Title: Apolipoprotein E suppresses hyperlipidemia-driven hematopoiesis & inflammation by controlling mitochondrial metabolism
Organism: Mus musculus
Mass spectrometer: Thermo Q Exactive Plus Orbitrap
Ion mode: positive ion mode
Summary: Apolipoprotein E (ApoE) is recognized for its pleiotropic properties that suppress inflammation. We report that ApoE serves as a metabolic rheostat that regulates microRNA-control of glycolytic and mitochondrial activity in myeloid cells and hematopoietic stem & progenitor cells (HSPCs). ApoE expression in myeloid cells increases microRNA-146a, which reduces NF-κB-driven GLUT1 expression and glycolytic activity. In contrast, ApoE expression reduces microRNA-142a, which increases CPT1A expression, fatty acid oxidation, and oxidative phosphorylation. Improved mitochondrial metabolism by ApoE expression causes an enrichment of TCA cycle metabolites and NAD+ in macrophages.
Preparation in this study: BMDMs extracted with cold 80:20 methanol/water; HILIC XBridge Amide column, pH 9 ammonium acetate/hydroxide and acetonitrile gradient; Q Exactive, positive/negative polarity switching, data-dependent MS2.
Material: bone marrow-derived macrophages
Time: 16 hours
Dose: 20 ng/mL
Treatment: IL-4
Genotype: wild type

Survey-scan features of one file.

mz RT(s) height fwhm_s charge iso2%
125.0709 260 2.3e5 42 - -
106.0862 260 2.2e5 41 - -
158.1538 260 2.2e5 60 - -
410.8208 260 1.9e5 49 - -
274.2011 260 1.7e5 46 - -
278.1053 260 1.6e5 41 - -
164.9672 260 1.4e5 60 - -
422.1947 260 1.3e5 48 - -
227.1639 260 1.3e5 37 - -
174.1123 260 1.2e5 30 - -
395.1949 260 1.1e5 37 - -
60.0639 260 1.1e5 44 - -
302.1962 260 8.9e4 41 - -
226.0326 260 8.8e4 32 - -
288.1803 260 8.6e4 39 - -
375.0978 260 8.3e4 48 - -
139.0502 260 7.8e4 48 - -
276.1803 260 7.6e4 39 - -
230.1391 260 7.6e4 39 - -
158.1175 260 7.5e4 97 - -
359.1239 260 7.5e4 34 - -
144.1018 260 7.2e4 77 - -
103.9550 260 6.9e4 36 - -
200.0739 260 6.2e4 39 - -
130.0862 261 4.2e5 41 - -
309.8694 261 3.6e5 51 - -
104.0705 261 3.5e5 101 - -
200.1451 261 3.4e5 39 1 -
267.0991 261 1.9e5 48 - -
260.1855 261 1.6e5 46 - -
115.0865 261 1.5e5 111 - -
194.1175 261 1.4e5 48 - -
197.1264 261 1.3e5 25 - -
127.0865 261 1.2e5 51 - -
312.1550 261 1.1e5 54 - -
123.0592 261 1.0e5 20 - -
162.0085 261 1.0e5 39 - -
195.1301 261 9.7e4 25 - -
124.0523 261 9.3e4 27 - -
274.1646 261 8.4e4 39 - -
242.8642 261 8.3e4 49 - -
315.1909 261 8.2e4 53 - -
308.1157 261 7.7e4 49 - -
243.9277 261 7.6e4 36 - -
136.0968 261 6.8e4 43 - -
75.0553 261 6.3e4 80 - -
67.0418 263 2.9e5 114 - -
184.1807 263 2.2e5 49 - -
141.9127 263 2.2e5 56 - -
143.0814 263 2.0e5 39 - -
128.0705 263 1.8e5 106 - -
111.0916 263 1.5e5 89 - -
233.9146 263 1.3e5 36 - -
316.2113 263 8.6e4 46 - -
125.0902 263 7.4e4 43 - -
190.1072 263 6.9e4 36 - -
245.1938 263 6.7e4 37 - -
96.0443 263 6.6e4 37 - -
269.2108 263 6.1e4 46 - -
124.0586 265 8.7e5 27 - -
74.0964 265 8.0e5 53 - -
131.1179 265 6.3e5 108 - -
197.1171 265 1.2e5 39 - -
190.9571 265 1.2e5 32 - -
146.0811 265 1.1e5 63 - -
250.0932 265 7.6e4 27 - -
286.2011 265 7.5e4 29 - -
254.1597 265 5.9e4 24 - -
72.0808 266 2.4e5 108 - -
255.1588 266 1.2e5 41 - -
248.1697 266 1.1e5 85 - -
188.9574 266 1.1e5 32 - -
90.0913 266 1.1e5 60 - -
226.8902 266 9.2e4 51 - -
225.1889 266 5.7e4 75 - -
208.9182 268 4.2e5 53 - -
326.2168 268 3.5e5 36 - -
282.1908 268 3.1e5 36 - -
370.2429 268 2.8e5 17 - -
120.0556 268 1.9e5 108 - -
97.0760 268 1.8e5 104 - -
117.1134 268 1.4e5 49 - -
127.0726 268 1.4e5 10 - -
88.0756 268 1.4e5 68 - -
134.0712 268 1.3e5 51 - -
122.0713 268 1.2e5 111 - -
135.0664 268 1.0e5 20 - -
148.0868 268 7.7e4 43 - -
267.1567 268 7.3e4 46 - -
149.0821 268 7.3e4 46 - -
260.1493 268 6.2e4 34 - -
293.1048 268 5.9e4 37 - -
352.2321 268 5.8e4 25 - -
612.7225 268 5.4e4 22 - -
114.0662 270 1.1e6 63 - -
325.8433 270 3.2e5 51 - -
293.8956 270 1.9e5 49 3 -
126.0773 270 1.9e5 10 - -
405.2097 270 1.4e5 116 - -
192.9443 270 1.4e5 43 - -
100.1120 270 1.4e5 102 - -
110.0712 270 1.3e5 49 - -
125.0820 270 1.3e5 48 - -
341.8172 270 1.2e5 49 - -
158.0810 270 1.2e5 37 - -
112.0617 270 1.2e5 38 - -
194.1386 270 8.6e4 43 - -
109.0760 270 8.3e4 96 - -
148.0966 270 8.0e4 36 - -
275.0944 270 7.8e4 37 - -
434.3118 270 6.9e4 63 - -
378.8728 270 6.8e4 41 - -
188.1281 270 6.1e4 37 - -
189.1232 270 5.9e4 34 - -
69.0448 271 2.0e5 55 - -
116.1069 271 1.8e5 48 - -
190.1436 271 1.5e5 48 - -
111.0665 271 1.2e5 102 - -
209.1031 271 1.0e5 37 - -
202.1072 271 9.6e4 34 - -
123.0915 271 9.2e4 65 - -
96.0556 271 9.1e4 82 - -
87.0552 271 6.8e4 29 - -
113.0709 271 6.5e4 55 - -
290.1050 271 6.4e4 48 - -
527.7465 271 6.3e4 43 - -
100.0756 273 2.0e5 77 - -
218.1385 273 2.0e5 26 - -
211.1327 273 1.2e5 39 - -
239.0678 273 1.2e5 27 - -
511.7725 273 1.0e5 44 - -
166.0974 273 7.6e4 51 - -
248.1492 273 6.9e4 32 - -
296.1158 273 6.9e4 36 - -
286.2485 273 6.4e4 41 - -
134.0810 273 6.3e4 54 - -
596.7493 273 5.8e4 41 - -
167.1065 273 5.4e4 29 - -
150.1124 275 1.9e5 44 - -
445.2326 275 1.5e5 63 - -
84.0573 275 1.2e5 22 - -
119.0896 275 8.4e4 116 - -
144.0655 275 7.9e4 51 - -
228.2320 275 7.3e4 116 - -
176.0916 275 7.1e4 97 - -
188.0916 275 6.6e4 31 - -
249.1345 275 6.2e4 44 - -
139.9146 277 1.5e6 58 - -
267.1450 277 1.4e6 31 1 -
84.0637 277 7.5e5 120 - -
172.0966 277 4.9e5 39 1 -
240.8660 277 3.6e5 51 - -
310.1311 277 3.0e5 41 - -
243.1337 277 2.6e5 37 - -
215.1277 277 2.4e5 37 - -
155.0701 277 2.3e5 36 - -
393.2854 277 2.0e5 53 1 -
201.1120 277 1.9e5 24 - -
387.1796 277 1.6e5 113 - -
228.1956 277 1.5e5 39 - -
253.0835 277 1.5e5 48 - -
394.8467 277 1.5e5 46 - -
111.0552 277 1.4e5 38 - -
123.0844 277 1.4e5 46 - -
426.7947 277 1.4e5 48 - -
364.1417 277 1.2e5 44 - -
199.1804 277 1.2e5 114 - -
245.0994 277 1.2e5 32 - -
187.0614 277 1.2e5 41 - -
172.1330 277 1.1e5 44 - -
260.1603 277 9.0e4 43 - -
223.0937 277 8.6e4 27 - -
125.9388 277 8.4e4 54 - -
102.0913 277 8.3e4 49 - -
213.1482 277 7.1e4 98 - -
283.1305 277 7.0e4 44 - -
311.8672 277 6.9e4 37 - -
381.1680 277 6.9e4 36 - -
324.1467 277 6.7e4 39 - -
269.1147 277 6.5e4 26 - -
435.1786 277 6.1e4 49 - -
255.0627 277 6.1e4 27 - -
142.0862 277 6.0e4 49 - -
255.1954 277 5.9e4 46 - -
200.1643 277 5.5e4 51 - -
123.9407 278 1.0e6 58 - -
238.1646 278 2.8e5 29 - -
189.0575 278 1.8e5 31 - -
279.0930 278 1.1e5 116 - -
207.1239 278 8.2e4 46 - -
98.0712 278 8.0e4 91 - -
280.1208 278 7.7e4 41 - -
328.2325 278 6.4e4 27 - -
221.1382 278 5.6e4 32 - -
148.9933 280 2.4e5 56 - -
70.0652 280 1.3e5 116 - -
367.1316 283 5.6e4 22 - -
273.1807 285 2.4e5 48 - -
210.0524 285 2.1e5 46 - -
251.1252 285 1.8e5 87 - -
237.1094 285 1.4e5 44 - -
259.1650 285 1.2e5 29 - -
253.1409 285 8.9e4 39 - -
281.1147 285 8.6e4 72 - -
297.1456 285 7.2e4 43 - -
374.3622 285 7.0e4 56 - -
355.0628 285 7.0e4 31 - -
360.2013 285 6.2e4 26 - -
230.1500 285 6.1e4 31 - -
222.1487 285 5.6e4 87 - -
279.1563 285 5.4e4 36 - -
351.1576 287 4.1e5 46 - -
346.3310 287 2.9e5 55 1 -
194.0786 287 1.4e5 41 - -
218.1749 287 8.1e4 49 - -
372.3466 287 7.3e4 56 - -
293.1900 287 6.9e4 19 - -
418.0581 287 6.9e4 19 - -
484.0179 287 6.2e4 14 - -
107.9667 289 3.6e5 54 - -
84.0573 289 1.1e5 22 - -
482.0201 289 1.1e5 21 - -
165.1133 289 1.0e5 91 - -
154.0861 290 8.3e4 41 - -
277.1405 290 5.9e4 53 - -
133.0760 290 5.6e4 87 - -
359.2533 290 5.5e4 53 - -
239.1752 292 5.4e5 60 - -
301.1866 292 1.8e5 49 - -
329.2066 292 8.3e4 61 - -
352.1610 292 6.8e4 27 - -
314.1706 292 6.6e4 70 - -
301.1756 292 5.7e4 38 - -
365.1566 299 7.2e4 31 - -
786.5974 299 7.1e4 50 1 -
409.1829 299 6.5e4 46 - -
349.1830 299 5.4e4 31 - -
453.2091 299 5.4e4 39 - -
170.0811 301 1.5e6 5 - -
79.0291 304 5.7e5 116 - -
76.0393 304 9.1e4 116 - -
181.8992 304 6.2e4 21 - -
106.0456 306 1.6e5 75 - -
760.5822 306 8.6e4 45 1 -
197.8732 306 7.1e4 21 - -
315.0866 306 6.7e4 77 - -
782.5666 307 1.0e5 50 - -
153.0901 307 7.1e4 51 - -
400.3415 307 6.1e4 29 - -
170.0723 307 5.7e4 14 - -
81.9878 311 3.7e5 75 - -
732.5520 311 7.0e4 38 - -
170.0897 311 6.7e4 14 - -
152.0705 313 5.7e5 17 1 -
134.0600 313 1.1e5 15 - -
303.0965 313 9.9e4 21 - -
267.1205 313 8.8e4 43 - -
161.0920 313 7.3e4 46 - -
783.5700 313 6.0e4 45 - -
136.9402 314 1.1e6 53 - -
112.8957 314 3.7e5 50 - -
217.0810 314 3.3e5 31 1 -
335.1057 314 3.1e5 26 1 -
249.0289 314 1.9e5 29 - -
84.0574 314 1.2e5 53 - -
266.1725 314 9.3e4 24 - -
373.0611 314 8.9e4 27 - -
286.3101 314 7.2e4 14 - -
808.5822 314 6.4e4 43 - -
758.5663 314 6.0e4 36 - -
234.9170 314 5.7e4 43 - -
233.0549 316 4.8e5 33 1 -
94.0525 316 2.7e5 111 - -
138.9382 316 1.5e5 50 - -
352.1322 316 1.3e5 22 1 -
357.0874 316 6.7e4 27 - -
281.1722 316 6.3e4 75 - -
267.0062 316 6.1e4 46 - -
161.9927 316 5.5e4 58 - -
372.3105 318 6.5e4 14 - -
176.0705 318 6.2e4 33 - -
836.5391 318 6.1e4 12 - -
158.8431 325 1.5e5 34 - -
331.0606 325 1.1e5 94 - -
235.0132 325 1.1e5 39 - -
197.0396 325 6.2e4 27 - -
126.8952 325 5.5e4 26 - -
168.0655 326 3.5e5 26 1 -
281.0896 326 3.1e5 81 1 -
219.0393 326 2.5e5 34 - -
265.1158 326 1.5e5 51 - -
156.8452 326 1.5e5 34 - -
142.8692 326 1.4e5 34 - -
140.8712 326 1.3e5 34 - -
208.1622 326 5.9e4 97 - -
287.1235 326 5.5e4 46 - -
267.1275 326 5.4e4 38 - -
524.3708 328 2.5e5 10 1 -
66.0340 328 8.0e4 114 - -
271.1517 328 7.0e4 36 - -
150.0549 328 6.7e4 29 - -
203.0653 330 2.0e5 33 - -
522.3553 330 9.8e4 12 - -
331.2045 330 7.3e4 14 - -
246.2063 331 1.9e5 36 - -
114.8926 331 1.0e5 50 - -
438.2975 331 8.7e4 9 - -
251.0443 331 6.1e4 48 - -
496.3396 333 4.8e5 10 1 -
235.0706 335 1.6e5 45 - -
202.1689 335 1.1e5 14 - -
221.0186 335 5.5e4 46 - -
218.9431 337 2.4e5 50 - -
502.2927 337 1.8e5 10 1 -
482.3600 337 7.8e4 9 - -
120.9662 338 1.2e6 53 - -
104.9923 338 1.2e6 51 - -
222.0050 338 3.9e5 50 - -
309.1264 338 3.5e5 26 - -
202.9692 338 3.3e5 48 - -
200.9966 338 3.1e5 72 - -
186.9953 338 2.6e5 46 - -
202.1899 338 1.5e5 14 - -
211.1188 338 1.5e5 19 - -
219.0966 338 1.5e5 43 - -
202.1722 338 1.4e5 10 - -
252.1593 338 1.4e5 101 - -
205.0236 338 1.4e5 26 - -
247.0039 338 8.8e4 34 - -
278.9557 338 8.7e4 33 - -
122.9643 338 8.7e4 62 - -
251.0774 338 8.0e4 34 - -
482.3238 338 7.7e4 12 - -
202.1928 338 7.0e4 12 - -
207.0030 338 6.6e4 22 - -
402.0976 338 6.3e4 48 - -
247.0341 338 5.7e4 24 - -
220.9975 338 5.6e4 31 - -
239.0078 338 5.5e4 22 - -
284.9719 338 5.5e4 43 - -
245.0550 338 5.4e4 43 - -
171.1491 340 9.4e5 26 1 -
146.0188 340 4.6e5 60 - -
206.0273 340 1.7e5 29 - -
287.1463 340 1.4e5 22 - -
189.0494 340 8.4e4 26 - -
203.1785 340 8.1e4 10 - -
196.9524 340 7.7e4 22 - -
289.0332 340 6.1e4 29 - -
181.1083 342 8.9e4 26 - -
262.9776 342 8.3e4 32 - -
185.0213 342 5.7e4 51 - -
167.0927 343 1.4e6 20 1 -
160.1332 343 5.2e5 19 - -
651.4108 347 3.4e5 10 1 -
661.1942 347 2.7e5 14 - -
641.6273 347 2.3e5 10 - -
670.8667 347 2.3e5 15 3 -
641.7382 347 1.8e5 9 - -
631.7325 347 1.7e5 8 - -
708.4422 347 1.6e5 10 - -
725.0773 347 1.5e5 10 - -
680.9265 347 1.5e5 14 - -
703.0665 347 1.4e5 7 - -
691.9330 347 1.4e5 12 - -
626.8397 347 1.3e5 9 - -
719.5754 347 1.3e5 7 - -
703.1932 347 1.2e5 7 - -
646.2960 347 1.2e5 9 - -
708.5685 347 1.2e5 7 - -
675.4250 347 1.1e5 12 2 -
697.4382 347 1.1e5 9 - -
769.4791 347 1.1e5 10 - -
730.4563 347 1.1e5 14 - -
752.7185 347 9.9e4 8 - -
686.5584 347 9.6e4 10 - -
664.5437 347 9.5e4 7 - -
692.1840 347 8.5e4 9 - -
636.9588 347 7.6e4 15 - -
666.0869 349 3.2e5 10 - -
656.4141 349 3.1e5 9 - -
645.3069 349 3.0e5 10 - -
675.7570 349 2.8e5 9 3 -
661.0828 349 2.8e5 9 3 -
690.4324 349 2.8e5 10 3 -
646.6295 349 2.7e5 9 - -
646.4077 349 2.7e5 14 - -
665.9757 349 2.7e5 10 - -
685.6523 349 2.7e5 10 - -
685.7645 349 2.6e5 9 - -
670.9780 349 2.4e5 9 - -
651.2996 349 2.4e5 10 3 -
695.4360 349 2.4e5 10 - -
656.1913 349 2.3e5 10 3 -
656.3019 349 2.3e5 8 - -
636.4016 349 2.3e5 10 3 -
646.5190 349 2.3e5 10 - -
700.2158 349 2.2e5 12 3 -
675.8686 349 2.2e5 10 - -
705.2187 349 2.2e5 10 3 -
